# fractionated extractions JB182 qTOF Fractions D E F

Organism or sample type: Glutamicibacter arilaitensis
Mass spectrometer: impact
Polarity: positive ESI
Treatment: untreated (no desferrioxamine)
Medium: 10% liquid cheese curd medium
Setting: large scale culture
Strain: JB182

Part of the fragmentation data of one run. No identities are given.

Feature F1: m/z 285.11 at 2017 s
201.20 [2%]
209.46 [2%]
211.13 [48%]
212.11 [10%]
229.09 [100%]
238.96 [21%]
240.02 [10%]
242.28 [8%]
243.16 [4%]
247.23 [7%]
255.09 [24%]
258.15 [17%]
264.24 [2%]
265.19 [9%]
266.15 [18%]

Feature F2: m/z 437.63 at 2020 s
239.16 [4%]
247.23 [18%]
248.35 [13%]
265.18 [100%]
321.31 [15%]
337.42 [2%]
363.34 [2%]
381.23 [12%]
391.15 [3%]
401.34 [1%]
419.30 [2%]
420.42 [5%]
421.23 [7%]

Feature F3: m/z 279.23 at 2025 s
201.00 [47%]
218.99 [100%]
219.93 [14%]
221.13 [8%]
241.04 [2%]
251.12 [3%]
251.95 [2%]
260.81 [7%]
261.08 [1%]

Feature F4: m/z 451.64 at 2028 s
205.24 [13%]
239.26 [26%]
256.96 [31%]
277.16 [9%]
279.22 [26%]
285.16 [32%]
313.26 [47%]
314.31 [94%]
316.62 [28%]
335.24 [74%]
338.40 [8%]
360.42 [11%]
431.32 [24%]
432.20 [4%]
435.09 [100%]

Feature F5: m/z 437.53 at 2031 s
205.10 [3%]
223.27 [15%]
239.05 [32%]
247.13 [100%]
252.65 [4%]
265.19 [76%]
303.35 [5%]
363.32 [11%]
391.27 [19%]
418.22 [9%]
420.40 [4%]
421.17 [60%]
421.51 [20%]

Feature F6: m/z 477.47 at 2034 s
232.95 [20%]
339.21 [7%]
340.06 [27%]
342.16 [14%]
361.23 [100%]
362.33 [78%]
446.93 [20%]
457.45 [45%]
458.40 [6%]

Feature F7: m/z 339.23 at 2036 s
204.66 [2%]
205.15 [2%]
207.20 [1%]
211.74 [1%]
221.31 [15%]
226.13 [3%]
233.24 [6%]
237.11 [2%]
240.15 [7%]
247.22 [11%]
248.26 [2%]
254.11 [7%]
265.17 [43%]
266.13 [6%]
273.35 [2%]
282.15 [1%]
303.25 [92%]
304.15 [19%]
319.15 [3%]
321.31 [100%]
322.20 [17%]

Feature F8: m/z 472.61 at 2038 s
270.18 [27%]
271.23 [6%]
283.15 [1%]
285.42 [1%]
339.39 [35%]
340.22 [6%]
437.41 [23%]
438.32 [7%]
452.56 [2%]
454.16 [4%]
455.29 [100%]
455.63 [13%]
456.30 [17%]
457.42 [2%]

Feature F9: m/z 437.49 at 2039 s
247.08 [31%]
265.09 [69%]
266.16 [39%]
364.75 [12%]
392.32 [10%]
417.80 [5%]
421.21 [100%]

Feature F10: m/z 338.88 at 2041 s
205.12 [2%]
209.18 [1%]
212.19 [2%]
218.06 [1%]
219.14 [7%]
221.20 [2%]
223.17 [1%]
226.45 [1%]
233.10 [2%]
234.23 [2%]
237.21 [2%]
240.18 [7%]
247.16 [3%]
254.24 [5%]
265.17 [5%]
266.28 [1%]
268.23 [1%]
282.27 [6%]
284.17 [2%]
303.37 [59%]
304.27 [11%]
321.32 [100%]
322.29 [7%]
325.94 [2%]

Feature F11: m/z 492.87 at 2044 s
236.05 [2%]
242.29 [2%]
264.12 [4%]
270.19 [100%]
271.12 [19%]
298.18 [19%]
431.24 [5%]
447.23 [4%]
473.63 [8%]
474.40 [11%]
475.20 [2%]

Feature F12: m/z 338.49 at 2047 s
204.08 [1%]
205.06 [4%]
207.09 [5%]
219.49 [2%]
221.11 [3%]
222.16 [2%]
232.90 [1%]
236.15 [3%]
240.08 [1%]
245.22 [2%]
247.24 [6%]
248.28 [1%]
251.07 [6%]
253.77 [6%]
254.30 [6%]
265.26 [4%]
265.93 [2%]
268.22 [2%]
274.66 [2%]
282.26 [3%]
283.35 [2%]
301.29 [1%]
303.25 [76%]
304.31 [12%]
319.26 [3%]
320.46 [4%]
321.25 [100%]
322.22 [20%]

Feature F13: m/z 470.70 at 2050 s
242.10 [5%]
270.23 [100%]
271.18 [12%]
288.22 [2%]
298.17 [10%]
299.13 [5%]
326.34 [6%]
327.10 [1%]
353.34 [4%]
437.33 [4%]
452.39 [7%]
453.36 [11%]

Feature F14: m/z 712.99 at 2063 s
271.32 [8%]
272.25 [3%]
329.06 [42%]
329.36 [7%]
330.17 [13%]
386.90 [3%]
529.75 [3%]
581.60 [3%]
694.54 [3%]
695.49 [100%]

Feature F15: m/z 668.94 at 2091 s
285.06 [5%]
342.25 [9%]
343.11 [21%]
518.93 [61%]
594.41 [22%]
651.44 [100%]
651.91 [6%]
